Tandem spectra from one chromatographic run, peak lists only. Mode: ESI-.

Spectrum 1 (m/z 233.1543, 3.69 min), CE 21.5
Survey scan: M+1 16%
mz = [51.906, 70.905, 70.909, 83.049, 118.887, 145.168, 233.154]
intensity = [14, 45, 46, 22, 15, 19, 999]

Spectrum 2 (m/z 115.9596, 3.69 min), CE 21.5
mz = [69.921, 99.924, 115.959]
intensity = [356, 999, 70]

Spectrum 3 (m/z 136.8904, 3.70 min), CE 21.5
mz = [56.117, 71.227, 71.231, 75.157, 89.686, 93.033, 112.504, 136.890]
intensity = [20, 34, 75, 21, 28, 47, 20, 999]

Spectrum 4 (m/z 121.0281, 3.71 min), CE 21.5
mz = [51.741, 54.070, 56.479, 70.668, 72.479, 82.445, 121.028]
intensity = [28, 32, 27, 217, 32, 32, 999]

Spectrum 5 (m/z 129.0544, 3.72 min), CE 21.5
mz = [71.227, 71.231, 71.234, 85.028, 88.368, 93.694, 97.930, 99.924, 104.546, 106.437]
intensity = [676, 999, 447, 373, 351, 359, 363, 508, 346, 379]

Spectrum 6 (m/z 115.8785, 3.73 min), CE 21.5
mz = [70.470, 99.924]
intensity = [136, 999]

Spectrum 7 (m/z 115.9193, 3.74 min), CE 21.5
mz = [99.924, 115.919]
intensity = [106, 999]

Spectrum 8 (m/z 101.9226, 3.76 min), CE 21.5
mz = [99.924, 101.923]
intensity = [999, 358]

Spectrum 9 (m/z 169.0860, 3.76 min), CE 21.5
mz = [54.128, 54.591, 56.895, 69.281, 71.223, 71.230, 71.234, 125.096, 125.182, 169.086]
intensity = [67, 69, 72, 62, 78, 291, 143, 999, 64, 390]

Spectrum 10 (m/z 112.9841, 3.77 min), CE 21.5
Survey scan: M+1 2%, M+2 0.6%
mz = [68.994, 112.984]
intensity = [999, 96]

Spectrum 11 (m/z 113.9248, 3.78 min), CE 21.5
mz = [64.994, 68.994, 69.998, 82.023, 97.930, 113.925]
intensity = [12, 216, 198, 13, 110, 999]

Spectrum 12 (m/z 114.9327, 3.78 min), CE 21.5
mz = [68.994, 82.994, 97.930, 99.924, 114.933]
intensity = [104, 18, 100, 884, 999]

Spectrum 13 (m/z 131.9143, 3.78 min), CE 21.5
mz = [70.240, 99.924, 100.932, 115.919]
intensity = [94, 159, 53, 999]

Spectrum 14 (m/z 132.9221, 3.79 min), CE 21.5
mz = [70.942, 100.932, 115.919, 116.920, 132.922]
intensity = [36, 74, 999, 29, 200]

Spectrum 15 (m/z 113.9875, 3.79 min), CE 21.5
mz = [68.994, 69.998, 73.068, 97.930, 113.988]
intensity = [999, 964, 62, 499, 203]

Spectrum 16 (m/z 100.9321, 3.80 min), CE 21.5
mz = [70.041, 70.046, 83.929, 100.932]
intensity = [27, 34, 6, 999]

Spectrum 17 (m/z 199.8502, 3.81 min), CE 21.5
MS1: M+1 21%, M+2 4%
mz = [69.965, 99.924, 155.892, 199.850]
intensity = [48, 47, 5, 999]

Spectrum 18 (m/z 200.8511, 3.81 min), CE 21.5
mz = [99.924]
intensity = [999]

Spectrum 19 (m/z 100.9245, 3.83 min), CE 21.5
mz = [70.049, 70.054, 100.925]
intensity = [108, 30, 999]

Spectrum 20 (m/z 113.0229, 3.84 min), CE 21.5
mz = [68.994]
intensity = [999]

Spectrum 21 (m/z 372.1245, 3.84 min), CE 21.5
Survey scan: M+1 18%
mz = [99.924, 100.932, 115.919, 144.922, 200.858, 212.910, 327.127]
intensity = [621, 181, 297, 332, 211, 221, 999]

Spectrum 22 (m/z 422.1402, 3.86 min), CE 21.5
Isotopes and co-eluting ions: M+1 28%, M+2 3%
mz = [99.924, 100.932, 115.919, 116.927, 144.922, 359.135, 377.094, 377.142]
intensity = [770, 179, 468, 29, 509, 28, 42, 999]

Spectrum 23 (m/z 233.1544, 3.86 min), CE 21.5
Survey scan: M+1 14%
mz = [63.096, 70.057, 83.048, 136.833, 188.941, 233.154]
intensity = [13, 139, 20, 17, 15, 999]

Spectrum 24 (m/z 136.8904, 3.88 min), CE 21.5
mz = [92.023, 93.033, 93.044, 136.891]
intensity = [24, 60, 32, 999]

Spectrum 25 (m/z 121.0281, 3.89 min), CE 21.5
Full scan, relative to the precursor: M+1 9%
mz = [70.904, 70.909, 89.122, 121.028]
intensity = [156, 86, 38, 999]

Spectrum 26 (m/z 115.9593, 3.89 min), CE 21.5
mz = [70.336, 99.924, 115.962]
intensity = [123, 999, 45]

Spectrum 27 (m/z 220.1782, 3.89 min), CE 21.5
mz = [114.961, 170.204, 175.860, 187.888, 188.888, 220.178]
intensity = [50, 40, 48, 64, 52, 999]

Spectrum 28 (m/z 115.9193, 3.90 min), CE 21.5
mz = [99.924, 115.919]
intensity = [104, 999]

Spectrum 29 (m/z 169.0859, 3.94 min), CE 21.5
mz = [70.916, 70.921, 125.096, 143.002, 169.086]
intensity = [147, 266, 999, 70, 407]

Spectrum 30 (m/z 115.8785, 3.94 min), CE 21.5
mz = [70.471, 99.924]
intensity = [194, 999]

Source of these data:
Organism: Solanum lycopersicum
Acquired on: Thermo Q Exactive Plus Orbitrap
Sample: method: C30 reversed phase, negative mode; material: roots; extract: isopropanol/chloroform/methanol lipid extraction; treatment: hypoxia (48 h waterlogging); strain: Moneymaker; chromatography: Reversed phase; Thermo Accucore C30 (150 x 2.1mm,2.6um)
Project: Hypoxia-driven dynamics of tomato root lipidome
